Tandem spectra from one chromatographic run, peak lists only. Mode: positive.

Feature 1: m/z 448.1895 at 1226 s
117.010  999
129.076  327
147.020  312
165.032  358
192.042  224
204.096  224
243.019  437
255.003  315
284.699  241
300.731  268
356.073  454
363.195  292
393.086  273
431.129  327
433.748  287
440.972  279

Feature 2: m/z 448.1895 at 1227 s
171.046  29
243.004  27
371.110  98
372.054  999
372.675  35
393.075  37
403.348  103
404.109  289
430.495  21
431.260  82
433.086  46

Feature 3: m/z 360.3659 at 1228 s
119.086  846
240.269  234
242.284  36
360.363  999

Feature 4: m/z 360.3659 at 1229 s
119.046  755
123.038  28
240.183  999
240.921  33
242.216  246
279.221  23
281.192  37
297.118  146
300.084  45
315.125  275
315.881  27
316.868  26
318.831  24
325.208  22
342.163  101
343.166  130

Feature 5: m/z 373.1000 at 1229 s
283.264  999
284.267  255
285.010  34
286.010  20
287.007  135
357.068  84

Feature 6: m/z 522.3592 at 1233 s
183.987  291
281.132  24
337.257  23
364.244  108
449.212  21
459.263  36
462.218  24
477.322  125
503.319  48
504.381  999
505.426  135

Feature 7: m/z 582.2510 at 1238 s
147.021  106
147.117  35
165.031  40
244.998  313
321.029  450
377.092  784
433.154  999

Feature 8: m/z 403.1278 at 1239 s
96.972  21
202.217  33
234.738  22
255.115  27
267.267  76
271.119  31
283.263  999
284.267  287
297.185  57
333.163  41
343.193  33
367.260  55
386.931  22

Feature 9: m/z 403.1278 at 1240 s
125.114  34
161.135  32
162.859  31
175.192  39
183.067  37
211.036  33
217.141  43
255.189  55
268.330  29
283.260  999
284.281  321
297.312  64
301.152  31
322.324  51
329.115  118
333.217  91
340.289  96
343.223  142
345.224  62
347.223  100
357.429  70
358.277  183
361.266  65
366.341  38
367.258  134
384.295  45
385.376  349
386.341  38

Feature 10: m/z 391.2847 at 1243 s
113.087  336
148.976  913
166.987  198
261.011  188
279.161  999
331.220  21
373.290  103
374.345  41

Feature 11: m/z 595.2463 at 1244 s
243.230  127
301.108  108
328.279  112
389.121  132
421.290  107
431.289  549
440.468  123
449.290  106
454.481  111
463.204  220
465.365  302
479.325  172
480.804  114
501.411  201
505.457  248
514.568  178
531.304  130
532.540  163
534.266  132
535.394  265
537.551  261
549.441  186
550.760  162
559.315  151
576.559  232
577.531  999
578.339  311
586.407  418

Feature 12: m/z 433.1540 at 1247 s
141.063  40
244.974  70
269.080  22
275.141  34
289.274  64
318.983  52
320.937  448
321.930  32
322.945  233
345.156  43
370.315  39
377.118  999
378.055  89
388.285  24
415.280  175
416.294  30
417.082  66

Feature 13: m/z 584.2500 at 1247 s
133.086  28
147.020  101
147.117  37
165.031  35
244.998  309
321.029  481
322.036  20
377.092  678
378.093  43
379.097  44
433.154  999
434.156  50
435.160  91

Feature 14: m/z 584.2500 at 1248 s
371.179  22
433.139  999
434.051  85
435.119  111
539.205  219
566.305  22
567.388  34

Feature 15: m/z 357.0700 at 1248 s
266.999  15
268.000  9
268.996  62
270.976  14
285.010  101
286.010  66
287.007  399
296.295  17
341.037  16
357.068  999

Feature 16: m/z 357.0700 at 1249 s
113.115  39
114.885  179
123.947  20
133.039  107
227.142  92
245.105  365
265.103  28
267.020  264
267.905  155
268.957  999
270.064  22
283.313  24
287.078  50
294.075  26
296.347  133
297.138  98
301.061  22
311.280  71
312.254  109
315.211  34
321.390  37
339.156  218
340.167  94
341.090  116

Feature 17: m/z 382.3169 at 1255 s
103.067  999
118.990  30
174.987  525
193.142  24
270.216  48
277.202  30
280.221  28
284.348  21
300.240  27
308.942  35
319.284  52
322.364  62
323.271  50
334.408  22
337.099  401
337.819  23
338.942  30
340.294  28
341.359  37
346.227  35
347.201  26
364.346  473
365.313  188

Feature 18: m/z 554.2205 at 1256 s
256.157  61
306.274  98
327.349  56
350.326  101
389.359  59
413.417  56
419.283  58
431.056  121
444.906  52
449.234  81
455.656  103
473.427  194
480.394  62
490.361  110
491.575  552
494.050  139
496.366  113
509.417  695
511.437  125
512.488  74
516.444  53
519.605  113
522.143  54
535.645  158
536.613  691
537.393  999
542.907  81
548.376  93

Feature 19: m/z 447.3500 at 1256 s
138.079  20
141.040  539
148.968  59
185.236  27
265.088  23
289.054  862
293.322  27
307.102  264
308.228  30
317.227  20
335.257  29
341.120  22
343.091  32
357.113  34
363.113  36
384.246  39
387.342  46
391.114  40
401.313  26
403.299  43
411.337  23
429.314  229
430.337  63
431.079  999
432.043  72

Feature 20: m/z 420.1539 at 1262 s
100.112  31
266.285  999

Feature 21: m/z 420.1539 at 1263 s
97.092  99
111.096  52
123.082  90
125.068  114
137.125  95
163.138  50
169.118  54
171.106  169
179.198  52
191.236  52
266.208  999
275.145  176
276.203  288
283.213  51
290.185  164
294.217  81
297.264  49
339.203  214
346.191  61
357.153  415
360.115  235
363.194  82
374.463  97
375.234  262
384.320  103
402.153  818
403.217  599
404.147  51

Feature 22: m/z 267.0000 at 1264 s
99.124  24
113.034  22
121.056  45
123.109  90
137.089  26
139.131  64
141.097  28
151.143  65
155.101  75
165.110  23
169.089  127
171.191  29
179.149  38
193.130  29
203.234  41
206.028  30
207.236  61
208.207  24
209.136  72
209.987  23
211.148  324
221.151  145
222.149  45
225.074  52
239.266  111
248.253  38
249.198  999
249.998  56

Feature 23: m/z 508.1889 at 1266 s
104.107  999
125.000  33
184.073  168

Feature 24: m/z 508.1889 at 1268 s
104.014  72
149.032  68
166.935  57
223.032  93
297.065  131
354.975  93
371.048  317
373.013  41
421.329  26
445.064  530
447.253  62
461.702  54
463.008  999
489.425  26
490.463  63
491.473  31

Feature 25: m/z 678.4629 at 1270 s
184.046  22
493.465  42
620.393  999
621.452  32
622.332  25
633.260  49
634.420  35
660.540  123
661.481  118

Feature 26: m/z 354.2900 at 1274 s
103.018  999
175.057  737
266.951  243
309.213  55
336.293  101
337.227  362

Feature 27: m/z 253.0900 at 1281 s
59.085  218
125.090  25
139.112  45
149.106  38
151.136  54
153.943  22
168.973  74
179.215  60
181.099  20
193.127  127
194.025  55
195.049  331
197.188  75
207.204  72
208.224  29
209.155  22
211.002  554
211.807  32
217.167  228
235.171  999
236.207  107

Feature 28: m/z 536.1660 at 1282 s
104.107  83
147.066  40
149.045  567
167.056  111
173.081  33
184.074  176
221.085  134
223.064  109
225.043  34
239.095  64
281.052  794
299.062  999
326.965  60
341.018  119
344.977  245
355.071  33
359.029  159
415.037  499

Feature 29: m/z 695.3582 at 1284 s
233.013  178
295.195  251
351.255  173
388.863  174
397.433  320
436.355  186
503.054  219
505.445  169
510.383  311
523.517  173
526.421  395
551.641  238
552.570  293
592.416  263
597.619  383
608.346  185
610.398  709
613.330  491
614.417  251
616.579  233
632.497  211
635.519  424
637.291  300
652.517  314
657.475  337
663.505  185
677.569  999
686.247  683

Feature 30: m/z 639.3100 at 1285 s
337.025  35
338.028  30
339.029  21
393.087  48
394.091  80
395.092  72
471.124  25
525.185  25
526.184  182
527.187  317
582.247  217
583.250  999
639.311  120

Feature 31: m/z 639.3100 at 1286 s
526.233  32
527.226  24
581.412  147
582.314  999
583.218  749
584.082  35

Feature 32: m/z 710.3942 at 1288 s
492.203  350
511.501  223
525.505  207
569.521  161
580.397  230
590.494  158
611.408  195
612.677  147
623.429  259
637.402  966
638.426  254
642.642  150
647.447  367
650.361  636
651.430  320
652.255  303
652.996  168
654.367  248
664.662  217
665.710  435
667.497  224
668.416  445
669.306  414
675.410  265
682.577  183
692.292  999
693.626  691
701.978  222

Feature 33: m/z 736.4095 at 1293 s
184.053  167
184.965  42
549.464  22
551.584  179
637.301  147
638.231  36
677.940  24
691.556  31
695.256  22
700.320  26
717.755  23
719.047  999

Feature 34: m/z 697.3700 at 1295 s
307.180  36
349.299  42
478.990  59
509.471  22
511.366  21
512.514  86
513.684  28
567.553  30
573.429  42
578.354  34
599.677  313
600.859  23
607.280  31
609.278  36
621.680  25
637.323  999
638.413  128
652.236  46
653.425  94
659.425  132
660.690  50
661.484  30
665.481  44
679.549  61
680.459  49

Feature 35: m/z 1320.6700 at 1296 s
516.337  146
584.378  175
605.693  449
616.173  317
660.310  77
852.471  632
1002.592  246
1013.020  195
1040.122  162
1083.862  471
1102.672  999
1234.479  278
1235.820  681
1260.717  140
1270.473  201
1288.665  511
1302.641  858
1303.329  356

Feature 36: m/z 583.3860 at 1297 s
163.112  38
219.175  999
337.025  35
338.028  50
339.030  49
393.087  32
394.091  75
395.093  74
470.123  29
471.124  50
526.185  64
527.187  319

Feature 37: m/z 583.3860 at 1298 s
219.126  999
454.161  24
510.366  22
526.231  102
527.206  465

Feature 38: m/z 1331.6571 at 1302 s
524.209  96
662.326  82
695.230  999
821.412  50
853.441  220
859.030  88
972.115  172
1021.567  259
1047.521  148
1073.591  46
1190.774  117
1222.887  140
1241.000  101
1246.453  210
1256.131  116
1269.439  194
1273.736  869
1299.647  63
1302.476  334
1313.703  193

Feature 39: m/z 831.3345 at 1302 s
93.864  55
116.968  383
184.073  571
185.078  64
185.211  53
195.036  999
203.765  47
207.997  102
445.779  51
452.681  52
521.110  50
525.165  68
570.325  58
603.238  51
636.380  58
689.258  57

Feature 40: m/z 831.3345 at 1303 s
194.925  999
195.815  25
283.203  47
355.140  49
368.106  23
529.323  26
590.583  24
623.875  43
645.569  104
646.693  147
659.314  54
663.670  28
689.719  29
699.384  22
743.469  33
744.360  42
771.484  103
786.442  45
795.404  25
799.368  38
812.615  66
813.566  139
814.279  20

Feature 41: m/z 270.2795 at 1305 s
158.080  999
210.196  42
211.113  21
214.140  21
234.120  31
252.145  284
253.108  119

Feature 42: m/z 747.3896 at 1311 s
184.074  176
339.234  109
340.273  109
445.238  113
461.252  141
463.293  231
553.482  96
559.124  114
562.554  191
573.371  138
575.817  151
606.536  468
617.368  142
649.606  999
660.317  132
662.437  273
666.505  90
684.375  144
687.436  282
691.326  197
704.339  93
711.736  126
712.551  97
718.391  190
719.313  111
729.338  994
730.278  305
738.508  175

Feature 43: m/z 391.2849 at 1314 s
71.096  125
113.051  330
148.956  906
166.994  202
251.005  183
260.303  47
261.172  150
279.121  999
328.274  21
333.273  27
346.241  29
373.319  77

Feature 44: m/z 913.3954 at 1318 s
278.037  194
477.530  211
521.806  268
535.316  188
537.376  237
615.604  325
653.651  484
665.642  283
692.993  369
710.935  192
728.805  561
755.703  199
765.609  214
794.248  435
825.647  291
826.638  252
828.469  793
829.250  239
850.508  202
853.686  525
854.527  331
856.535  190
867.557  512
868.439  233
869.859  190
877.048  289
894.778  525
895.655  999

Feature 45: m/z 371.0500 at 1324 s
106.130  68
111.062  24
129.000  119
147.049  102
161.076  23
195.017  180
241.104  147
259.164  456
268.319  30
283.192  22
287.023  33
294.956  80
311.125  104
313.121  30
325.212  52
326.235  38
329.013  835
352.348  26
353.150  263
355.026  999

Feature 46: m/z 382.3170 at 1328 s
103.052  999
175.091  500
220.265  20
289.304  21
290.282  34
319.328  40
322.310  59
323.340  44
326.194  24
337.307  322
346.229  42
347.291  25
364.288  396
365.376  127

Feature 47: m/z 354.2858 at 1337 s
103.047  999
175.065  699
267.013  73
309.262  38
319.256  37
336.370  123
337.235  417

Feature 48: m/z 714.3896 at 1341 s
181.026  55
245.094  24
283.110  45
283.263  92
313.121  121
369.183  557
557.207  311
613.270  999
669.332  966

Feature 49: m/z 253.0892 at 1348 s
121.164  34
123.130  82
137.152  74
149.169  29
157.129  22
177.054  45
181.116  45
189.202  27
193.035  155
195.065  462
197.228  119
207.246  133
211.001  959
211.829  53
217.230  282
218.249  27
221.115  24
235.173  999

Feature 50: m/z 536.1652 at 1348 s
104.107  23
147.066  39
149.045  597
167.055  128
184.074  26
221.085  108
223.064  96
225.043  32
239.095  60
281.052  797
299.062  999
326.966  76
341.019  98
344.977  235
355.072  27
359.029  155
415.037  465

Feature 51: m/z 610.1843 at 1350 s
149.045  178
167.055  40
184.073  137
185.077  22
221.085  301
239.095  139
267.000  52
281.052  155
285.010  321
299.062  194
344.978  43
355.070  999
400.985  95
415.037  91
418.996  63

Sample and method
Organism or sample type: Mus musculus
Mass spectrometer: LTQ Orbitrap Velos
Treatment: mock infection (PBS)
Time: 2 days
Material: lung
Method: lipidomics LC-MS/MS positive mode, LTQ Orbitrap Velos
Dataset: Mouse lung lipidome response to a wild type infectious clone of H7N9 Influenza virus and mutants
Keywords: omics, lipidomics, H7N9
Repository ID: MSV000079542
